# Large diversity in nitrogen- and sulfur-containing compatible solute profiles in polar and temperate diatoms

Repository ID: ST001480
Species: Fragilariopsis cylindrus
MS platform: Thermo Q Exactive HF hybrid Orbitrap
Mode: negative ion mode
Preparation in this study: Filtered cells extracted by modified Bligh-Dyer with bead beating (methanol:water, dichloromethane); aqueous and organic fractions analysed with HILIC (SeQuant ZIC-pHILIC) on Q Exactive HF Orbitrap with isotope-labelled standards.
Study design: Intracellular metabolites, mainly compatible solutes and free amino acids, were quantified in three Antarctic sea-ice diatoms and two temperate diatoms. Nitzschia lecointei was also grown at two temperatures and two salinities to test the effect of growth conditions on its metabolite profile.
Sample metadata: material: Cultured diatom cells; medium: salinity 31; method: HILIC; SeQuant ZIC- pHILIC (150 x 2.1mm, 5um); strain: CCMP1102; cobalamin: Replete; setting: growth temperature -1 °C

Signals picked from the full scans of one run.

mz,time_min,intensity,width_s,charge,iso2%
288.987,13.92,2.1e5,10,-,-
96.056,13.92,1.9e5,8,-,-
147.029,13.92,1.7e5,27,-,-
238.879,13.92,1.5e5,9,-,-
339.904,13.92,1.1e5,12,-,-
88.039,13.94,2.1e5,12,-,-
103.998,13.94,2.0e5,18,-,-
149.008,13.94,1.8e5,36,-,-
128.967,13.94,1.6e5,10,-,-
87.044,13.94,1.2e5,8,-,-
209.030,13.96,5.5e5,31,-,-
505.246,13.96,2.9e5,15,-,-
337.906,13.96,2.5e5,50,-,-
294.993,13.96,1.9e5,6,-,-
126.988,13.97,2.9e5,14,-,-
85.028,13.97,1.8e5,22,-,-
230.999,13.99,2.4e5,18,-,-
87.019,13.99,1.1e5,16,-,-
189.078,14.00,1.7e5,6,-,-
137.035,14.00,1.5e5,8,-,-
187.062,14.00,1.2e5,7,-,-
214.986,14.00,1.1e5,7,-,-
119.024,14.00,1.0e5,6,-,-
173.082,14.00,8.8e4,7,-,-
314.865,14.02,6.2e5,4,-,-
259.141,14.02,5.1e5,4,-,-
162.067,14.02,2.0e5,12,-,-
114.935,14.02,1.6e5,33,-,-
173.046,14.02,1.1e5,9,-,-
113.035,14.02,1.0e5,7,-,-
135.055,14.02,8.6e4,11,-,-
60.869,14.03,6.3e5,30,-,-
216.089,14.03,1.0e5,7,-,-
131.035,14.05,5.8e5,8,-,-
214.081,14.05,2.0e5,21,-,-
185.083,14.05,1.3e5,7,-,-
539.160,14.07,4.1e5,12,-,-
173.008,14.07,2.5e5,16,-,-
227.428,14.07,1.9e5,16,-,-
612.148,14.07,1.8e5,16,-,-
123.901,14.07,1.0e5,16,-,-
305.069,14.08,3.4e5,6,-,-
60.974,14.08,1.6e5,13,-,-
177.077,14.10,1.9e5,8,-,-
312.856,14.10,1.1e5,11,-,-
61.004,14.11,2.9e5,39,-,-
129.018,14.11,1.8e5,21,-,-
88.003,14.11,1.0e5,7,-,-
611.145,14.13,6.2e5,11,-,-
554.123,14.14,2.7e5,8,-,-
143.107,14.14,1.2e5,41,-,-
115.039,14.16,1.3e5,12,-,-
96.976,14.16,1.2e5,6,-,-
96.968,14.17,2.0e5,21,-,-
101.060,14.17,1.0e5,7,-,-
189.040,14.19,1.8e5,13,-,-
132.983,14.19,1.5e5,8,-,-
93.008,14.21,2.5e5,9,-,-
125.035,14.21,1.8e5,7,-,-
96.056,14.21,1.7e5,9,-,-
146.035,14.21,1.1e5,9,-,-
482.139,14.21,1.0e5,9,-,-
61.017,14.22,5.2e5,8,-,-
128.967,14.22,1.3e5,9,-,-
61.017,14.24,7.1e5,12,-,-
172.062,14.24,1.3e5,13,-,-
163.062,14.25,4.3e5,7,-,-
198.078,14.25,1.8e5,11,-,-
187.062,14.25,1.3e5,11,-,-
157.011,14.25,1.0e5,10,-,-
148.961,14.27,9.3e4,5,-,-
60.957,14.28,2.6e5,8,-,-
339.904,14.30,9.4e4,15,-,-
61.115,14.31,6.1e5,12,-,-
175.024,14.31,3.0e5,11,-,-
209.009,14.31,2.1e5,21,-,-
214.081,14.31,1.9e5,11,-,-
112.998,14.31,1.6e5,23,-,-
91.021,14.31,1.4e5,11,-,-
61.027,14.33,3.3e5,37,-,-
171.011,14.33,1.5e5,50,-,-
237.124,14.35,1.0e5,16,-,-
119.024,14.38,1.8e5,13,-,-
129.018,14.39,1.2e5,8,-,-
162.893,14.39,1.1e5,18,-,-
116.933,14.41,8.2e4,11,-,-
227.426,14.42,1.5e5,8,-,-
240.871,14.44,2.2e5,17,-,-
237.871,14.44,1.8e5,8,-,-
260.125,14.44,1.3e5,10,-,-
98.963,14.45,7.4e5,5,-,-
97.958,14.45,7.2e5,6,-,-
255.233,14.45,5.0e5,10,-,-
259.141,14.45,3.7e5,10,-,-
174.937,14.45,3.1e5,4,-,-
114.019,14.45,2.1e5,24,-,-
172.957,14.45,1.7e5,11,-,-
818.764,14.45,1.6e5,6,-,-
85.028,14.45,1.1e5,29,-,-
60.980,14.47,2.9e5,13,-,-
